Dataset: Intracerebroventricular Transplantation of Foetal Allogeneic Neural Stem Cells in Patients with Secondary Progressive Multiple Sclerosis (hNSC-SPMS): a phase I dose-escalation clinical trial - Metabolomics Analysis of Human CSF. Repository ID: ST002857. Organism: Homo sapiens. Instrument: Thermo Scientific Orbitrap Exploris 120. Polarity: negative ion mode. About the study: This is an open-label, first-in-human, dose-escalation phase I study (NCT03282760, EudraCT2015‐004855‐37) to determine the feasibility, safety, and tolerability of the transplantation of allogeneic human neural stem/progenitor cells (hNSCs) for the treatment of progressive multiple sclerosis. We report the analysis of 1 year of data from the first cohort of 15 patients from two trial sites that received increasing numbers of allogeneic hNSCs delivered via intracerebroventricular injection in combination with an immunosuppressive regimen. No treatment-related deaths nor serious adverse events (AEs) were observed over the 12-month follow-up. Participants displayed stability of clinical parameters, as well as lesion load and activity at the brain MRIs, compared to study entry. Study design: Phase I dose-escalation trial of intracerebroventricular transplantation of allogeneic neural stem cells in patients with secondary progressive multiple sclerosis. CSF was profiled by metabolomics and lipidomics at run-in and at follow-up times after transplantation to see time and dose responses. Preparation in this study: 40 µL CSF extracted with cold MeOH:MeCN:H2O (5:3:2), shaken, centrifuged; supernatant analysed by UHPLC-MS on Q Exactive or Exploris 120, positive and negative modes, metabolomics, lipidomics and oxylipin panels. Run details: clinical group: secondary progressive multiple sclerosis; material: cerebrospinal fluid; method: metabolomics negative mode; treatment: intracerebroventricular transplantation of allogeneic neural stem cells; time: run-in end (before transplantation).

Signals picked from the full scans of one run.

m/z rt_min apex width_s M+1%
85.0294 0.60 4.4e5 2 -
154.9187 0.60 3.9e5 1 -
264.9433 0.60 3.1e5 2 -
248.9785 0.60 2.4e5 2 -
132.9002 0.60 2.2e5 3 -
192.9584 0.60 1.9e5 2 -
196.9232 0.60 1.6e5 2 -
266.9404 0.60 1.4e5 2 -
264.9055 0.60 1.1e5 4 -
97.9595 0.60 1.1e5 4 -
304.8981 0.60 1.0e5 1 -
140.9665 0.60 8.1e4 3 -
285.0729 0.60 9.2e5 6 15
237.0074 0.60 4.2e5 2 -
435.0450 0.60 3.5e5 4 -
254.9817 0.60 2.7e5 4 -
210.0286 0.60 1.8e5 4 -
189.8542 0.60 1.7e5 1 -
294.9935 0.60 1.7e5 1 -
217.0162 0.60 1.5e5 2 -
98.9644 0.60 1.0e5 4 -
242.0670 0.60 1.0e5 5 -
302.0518 0.60 9.2e4 2 -
330.8419 0.60 8.7e4 3 -
176.9812 0.60 7.0e4 1 -
161.0456 0.60 8.9e5 4 9
284.9123 0.60 7.1e5 4 -
216.9094 0.60 6.3e5 4 -
174.0409 0.60 4.4e5 3 -
133.0143 0.60 4.0e5 3 -
206.8605 0.60 3.3e5 3 -
205.0353 0.60 3.3e5 4 -
260.0776 0.60 2.3e5 3 -
188.8564 0.60 2.2e5 2 -
137.8918 0.60 1.8e5 2 -
145.0143 0.60 1.6e5 4 -
207.0146 0.60 1.6e5 3 -
188.0565 0.60 1.4e5 3 -
293.0450 0.60 1.3e5 4 -
283.9193 0.60 9.6e4 4 -
159.0299 0.60 9.1e4 2 -
154.9062 0.60 7.3e4 1 -
118.9986 0.60 6.9e4 3 -
153.8686 0.60 6.7e4 3 -
126.9051 0.60 6.6e4 4 -
129.0194 0.61 1.3e6 4 7
164.8378 0.61 8.1e5 2 -
283.9141 0.61 7.6e5 4 -
202.0722 0.61 6.7e5 4 -
285.9110 0.61 3.2e5 3 -
208.8574 0.61 2.8e5 2 -
158.9391 0.61 1.7e5 2 -
275.1079 0.61 1.1e5 3 -
180.9005 0.61 1.1e5 4 -
599.1943 0.61 1.0e5 5 -
228.8424 0.61 9.4e4 2 -
302.0995 0.61 9.1e4 4 -
181.9000 0.61 6.7e4 3 -
209.0302 0.61 3.7e5 3 -
132.9368 0.61 3.4e5 2 -
286.9088 0.61 2.3e5 4 -
156.9159 0.61 2.0e5 3 -
154.9987 0.61 1.7e5 2 -
835.3431 0.61 1.4e5 2 -
268.8511 0.61 1.4e5 3 -
367.2433 0.61 9.9e4 2 -
113.0130 0.61 9.0e4 2 -
91.0288 0.61 8.7e4 2 -
436.0484 0.61 6.9e4 4 -
497.0928 0.62 8.5e5 5 -
571.1116 0.62 5.6e5 5 -
88.9880 0.62 3.2e5 3 -
128.0354 0.62 1.9e5 2 -
85.0294 0.62 5.7e5 2 -
558.1677 0.62 2.2e5 2 -
130.9986 0.62 1.8e5 3 -
481.6596 0.62 1.7e5 5 -
500.3218 0.62 1.3e5 2 -
189.0404 0.62 1.2e5 2 -
85.0044 0.62 1.0e5 8 -
72.9931 0.62 9.3e4 4 -
355.0881 0.62 9.2e4 2 -
873.3420 0.62 8.1e4 2 -
396.1149 0.62 8.0e4 3 -
182.8976 0.62 6.6e4 2 -
87.0087 0.63 1.2e6 3 -
274.1045 0.63 9.6e5 3 -
112.0121 0.63 5.2e5 3 -
96.9697 0.63 4.0e5 4 -
178.9051 0.63 3.3e5 4 -
365.2464 0.63 2.7e5 4 -
193.0352 0.63 2.7e5 3 -
98.9669 0.63 2.2e5 2 -
195.8109 0.63 2.1e5 3 -
196.0545 0.63 1.6e5 2 -
230.0671 0.63 1.5e5 2 -
259.0130 0.63 1.4e5 3 -
259.0225 0.63 1.4e5 4 -
326.0650 0.63 1.1e5 2 -
641.6636 0.63 1.1e5 2 -
786.3334 0.63 1.0e5 1 -
266.9018 0.63 9.8e4 4 -
648.1277 0.63 9.8e4 2 -
719.1491 0.63 9.8e4 4 -
731.9983 0.63 8.6e4 2 -
204.0335 0.63 8.6e4 3 -
84.0091 0.63 8.5e4 3 -
658.0005 0.63 8.4e4 2 -
349.0551 0.63 8.0e4 3 -
575.1057 0.63 7.3e4 3 -
781.6740 0.63 7.0e4 2 -
171.0064 0.63 1.0e6 2 -
267.0722 0.63 3.7e5 3 -
241.0119 0.63 2.6e5 3 -
333.0593 0.63 2.6e5 3 -
170.8296 0.63 2.5e5 2 -
194.0273 0.63 2.2e5 3 -
179.9030 0.63 2.2e5 4 -
197.8080 0.63 2.1e5 3 -
836.6747 0.63 1.9e5 2 30
697.3294 0.63 1.6e5 2 -
248.0234 0.63 1.5e5 3 -
197.0222 0.63 1.4e5 3 -
199.8050 0.63 1.3e5 3 -
78.9591 0.63 1.1e5 5 -
189.0042 0.63 1.1e5 4 -
180.9024 0.63 1.1e5 3 -
330.4816 0.63 9.9e4 2 -
285.9159 0.63 9.5e4 3 -
254.0784 0.63 8.8e4 3 -
497.6585 0.63 8.0e4 2 -
173.0455 0.63 7.7e4 3 -
354.9859 0.63 7.5e4 2 -
803.3374 0.63 7.3e4 2 -
573.1084 0.64 3.6e5 4 -
696.6638 0.64 2.4e5 2 -
837.3403 0.64 2.2e5 2 -
694.0011 0.64 1.9e5 2 -
695.9979 0.64 1.8e5 2 -
837.5083 0.64 1.8e5 3 146
783.6722 0.64 1.7e5 1 -
231.0987 0.64 1.5e5 3 -
515.9923 0.64 1.4e5 2 -
211.0013 0.64 1.3e5 2 -
501.0867 0.64 1.2e5 2 -
784.3387 0.64 9.8e4 2 -
482.1611 0.64 9.5e4 2 -
836.5092 0.64 8.7e4 2 -
393.2776 0.64 8.6e4 4 -
344.0753 0.64 7.8e4 2 -
289.1156 0.64 7.8e4 3 -
623.9949 0.64 7.7e4 1 -
147.0299 0.64 8.0e5 3 -
85.0295 0.64 3.9e5 1 -
179.0560 0.64 3.2e5 2 -
694.6673 0.64 2.4e5 1 -
836.0088 0.64 2.2e5 2 -
785.0028 0.64 1.9e5 1 -
117.0194 0.64 1.9e5 3 -
132.0303 0.64 1.7e5 2 -
191.0557 0.64 1.5e5 3 -
296.0381 0.64 1.3e5 2 -
290.0882 0.64 1.3e5 3 -
499.6557 0.64 1.2e5 1 -
307.1148 0.64 9.8e4 2 -
840.6697 0.64 9.6e4 2 -
225.0616 0.64 9.3e4 2 -
99.0088 0.64 9.1e4 4 -
236.0677 0.64 7.8e4 3 -
642.3295 0.64 7.7e4 1 -
657.3326 0.64 7.6e4 2 -
872.6761 0.64 7.4e4 1 -
105.0194 0.65 1.1e6 2 -
140.9759 0.65 5.7e5 2 -
142.9729 0.65 4.7e5 3 -
70.9461 0.65 4.1e5 3 -
195.9760 0.65 3.6e5 2 -
72.9431 0.65 3.4e5 3 -
170.8334 0.65 3.3e5 2 -
120.0316 0.65 3.2e5 80 -
645.1305 0.65 3.0e5 4 56
193.9789 0.65 3.0e5 2 -
695.3327 0.65 2.5e5 1 -
783.0060 0.65 2.3e5 1 -
197.9732 0.65 2.3e5 1 -
89.9697 0.65 1.9e5 2 -
840.0019 0.65 1.4e5 2 -
103.0037 0.65 1.4e5 3 -
125.9464 0.65 1.4e5 2 -
730.0017 0.65 1.2e5 2 -
123.9493 0.65 1.1e5 3 -
498.3249 0.65 1.1e5 1 -
766.6693 0.65 1.1e5 2 -
428.3195 0.65 9.8e4 2 -
872.0099 0.65 8.4e4 1 -
765.3379 0.65 8.0e4 2 -
649.1249 0.65 6.7e4 3 -
499.0895 0.65 4.4e5 4 34
248.9659 0.65 2.9e5 1 -
87.9726 0.65 2.9e5 2 -
498.0928 0.65 2.7e5 4 -
572.1119 0.65 2.7e5 4 -
80.9749 0.65 1.8e5 4 -
423.0740 0.65 1.6e5 4 -
172.8302 0.65 1.5e5 3 -
574.1091 0.65 1.4e5 4 -
146.0347 0.65 8.9e4 1 -
721.1465 0.65 8.7e4 2 -
82.9719 0.65 8.0e4 3 -
204.8254 0.65 8.7e5 1 -
154.9337 0.65 8.4e5 1 -
260.7869 0.65 7.8e5 1 -
182.9472 0.65 6.6e5 1 -
202.8283 0.65 6.0e5 1 -
184.9443 0.65 5.5e5 1 -
160.8421 0.65 1.2e5 2 -
286.7720 0.67 1.0e6 1 -
78.9189 0.67 5.6e5 92 -
205.0175 0.67 1.0e6 1 -
260.9791 0.67 6.7e5 1 -
104.9539 0.68 1.4e6 1 -
350.9630 0.68 1.2e6 1 -
200.9726 0.68 1.1e6 1 -
499.0398 0.68 1.0e6 1 -
581.0429 0.68 8.3e5 1 -
309.0681 0.68 1.3e6 1 -
772.9971 0.68 1.3e6 1 -
403.0001 0.68 1.2e6 1 -
513.0555 0.68 1.0e6 1 -
473.0742 0.68 9.6e5 1 -
358.9953 0.68 9.1e5 2 -
217.0484 0.68 8.9e5 1 -
200.0540 0.68 7.9e5 1 -
692.9907 0.68 7.7e5 1 -
555.0771 0.68 7.6e5 1 -
440.9979 0.68 7.5e5 1 -
484.9773 0.68 6.2e5 1 -
213.0493 0.68 5.7e5 2 -
159.0299 0.68 5.6e5 1 -
267.0728 0.68 5.5e5 2 -
73.0295 0.68 5.3e5 2 -
796.9577 0.68 4.3e5 1 -
758.9815 0.68 3.7e5 1 -
98.0248 0.68 2.3e5 2 -
219.0454 0.68 2.0e5 1 -
391.0710 0.69 1.3e6 1 -
797.0416 0.69 1.1e6 1 -
177.0404 0.69 1.1e6 1 -
701.0229 0.69 1.1e6 1 -
403.0834 0.69 9.8e5 1 -
325.1253 0.69 9.0e5 1 -
485.0032 0.69 8.1e5 1 -
118.0510 0.69 7.7e5 2 -
567.0063 0.69 7.1e5 1 -
320.9971 0.69 6.8e5 9 -
343.0622 0.69 6.0e5 1 -
235.0200 0.69 5.5e5 1 -
724.9843 0.69 5.4e5 3 -
125.0245 0.69 5.3e5 1 -
879.0443 0.69 4.8e5 1 -
187.0378 0.69 4.0e5 1 -
903.0056 0.69 3.9e5 1 -
211.0823 0.69 3.6e5 1 -
83.0251 0.69 2.9e5 2 -
170.0435 0.69 2.8e5 1 -
295.0524 0.69 1.9e5 1 -
470.9875 0.69 1.7e5 8 -
738.9998 0.69 1.3e6 8 26
88.0404 0.69 1.2e6 1 -
130.0622 0.69 8.6e5 1 -
642.9811 0.69 6.9e5 6 -
458.0747 0.69 5.3e5 1 -
121.0507 0.69 5.0e5 1 -
495.0560 0.69 3.9e5 1 -
317.0231 0.69 2.9e5 2 -
154.0622 0.69 9.2e5 2 -
297.1192 0.69 8.4e5 1 -
821.0028 0.69 7.6e5 3 34
661.0418 0.69 2.0e5 1 -
112.9857 0.70 1.2e6 2 -
201.0349 0.70 7.3e5 1 -
187.0975 0.70 2.9e5 1 -
183.0275 0.70 2.4e5 2 -
546.9625 0.70 1.7e5 4 -
191.0197 0.70 1.3e6 1 -
197.0431 0.70 1.1e6 1 -
219.0146 0.70 7.7e5 1 -
211.0224 0.70 6.0e5 1 -
245.0641 0.70 5.6e5 1 -
157.0870 0.70 5.5e5 1 -
523.0018 0.70 4.3e5 2 -
245.0779 0.70 3.8e5 1 -
165.0768 0.70 3.7e5 1 -
121.0295 0.70 3.1e5 1 -
605.0050 0.70 2.6e5 2 -
171.1026 0.70 2.4e5 3 -
464.9594 0.70 1.3e5 2 -
194.9911 0.71 8.7e5 1 -
83.0139 0.71 7.6e5 2 -
353.0725 0.71 7.5e5 1 -
294.0935 0.71 5.7e5 1 -
649.0302 0.71 3.6e5 5 -
386.9429 0.71 2.7e5 4 -
673.0279 0.71 2.5e5 6 -
398.9880 0.71 2.0e5 4 -
710.9686 0.71 1.6e5 1 -
591.0250 0.71 1.3e6 6 15
478.9748 0.71 1.1e6 8 -
495.0062 0.71 9.9e5 5 -
164.0717 0.71 5.9e5 2 -
600.9710 0.71 5.4e5 7 -
467.0112 0.71 5.0e5 4 -
673.9501 0.71 4.5e5 6 -
246.0748 0.71 4.0e5 2 -
860.9952 0.71 2.9e5 6 -
553.0117 0.71 2.7e5 5 -
615.9541 0.71 2.3e5 4 -
549.0144 0.71 2.2e5 3 -
100.9336 0.71 1.7e5 1 -
676.9935 0.71 1.7e5 3 -
157.1234 0.71 1.5e5 2 -
654.9623 0.71 1.2e5 2 -
385.0081 0.72 1.4e6 5 -
696.9889 0.72 1.3e6 7 22
560.9779 0.72 1.2e6 8 -
844.9640 0.72 8.6e5 6 -
926.9670 0.72 6.2e5 4 -
615.9909 0.72 5.5e5 6 -
620.9680 0.72 5.1e5 6 -
579.9665 0.72 5.0e5 6 -
567.0273 0.72 4.8e5 4 -
635.9906 0.72 3.9e5 1 -
682.9742 0.72 3.3e5 7 -
370.9924 0.72 3.2e5 3 -
124.0016 0.72 3.1e5 9 -
966.9594 0.72 3.1e5 6 -
731.0335 0.72 3.1e5 2 -
468.9458 0.72 3.0e5 4 -
755.9533 0.72 2.9e5 2 -
490.9725 0.72 2.9e5 5 -
702.9707 0.72 2.6e5 3 -
672.9914 0.72 2.5e5 4 -
754.9945 0.72 2.1e5 4 -
822.9821 0.72 2.0e5 3 -
607.0199 0.72 1.9e5 2 -
613.9602 0.72 1.8e5 2 -
382.9562 0.72 1.3e5 4 -
778.9921 0.72 7.8e5 6 30
884.9566 0.72 7.5e5 6 -
668.9773 0.72 6.3e5 6 40
553.9881 0.72 5.9e5 6 -
688.9733 0.72 5.5e5 6 -
709.9786 0.72 4.4e5 2 53
701.4560 0.72 2.6e5 6 -
525.0165 0.72 2.6e5 4 -
654.9791 0.72 2.4e5 2 -
740.9790 0.72 2.3e5 2 -
706.9343 0.72 2.1e5 6 -
775.4433 0.72 2.0e5 5 -
443.0133 0.72 2.0e5 3 -
580.4679 0.72 1.7e5 6 -
628.9661 0.72 1.5e5 2 -
802.9534 0.73 9.7e5 6 -
721.9591 0.73 6.6e5 6 -
558.9613 0.73 4.3e5 5 -
451.9833 0.73 3.6e5 6 -
808.9357 0.73 2.7e5 2 -
314.0780 0.73 2.0e5 2 -
75.0088 0.73 1.0e6 6 -
601.9107 0.73 2.9e5 6 -
782.9297 0.73 2.6e5 5 -
627.9349 0.73 2.5e5 2 -
750.9802 0.73 2.3e5 6 -
658.9760 0.73 2.2e5 4 -
414.0065 0.73 2.2e5 3 -
494.9951 0.73 1.8e5 6 -
764.9772 0.73 1.7e5 5 -
183.0137 0.73 1.5e5 5 -
586.9742 0.74 1.2e6 7 18
84.9907 0.74 1.1e6 7 -
436.9642 0.74 4.8e5 8 -
247.9845 0.74 4.2e5 8 -
347.0198 0.74 3.2e5 5 -
734.9474 0.74 3.1e5 5 -
738.9137 0.74 2.9e5 6 -
763.9647 0.74 2.7e5 7 -
512.9866 0.74 2.7e5 5 -
585.9651 0.74 2.6e5 2 -
288.9894 0.74 2.3e5 4 -
626.9662 0.74 2.2e5 4 -
712.9832 0.74 2.1e5 3 -
619.9560 0.74 2.0e5 5 -
396.9717 0.74 1.2e6 8 -
442.9927 0.74 8.7e5 7 -
232.9655 0.74 7.8e5 9 -
569.9339 0.74 6.2e5 6 -
630.9598 0.74 4.8e5 7 -
607.4723 0.74 4.4e5 5 -
573.9558 0.74 4.2e5 6 -
640.4581 0.74 3.9e5 6 110
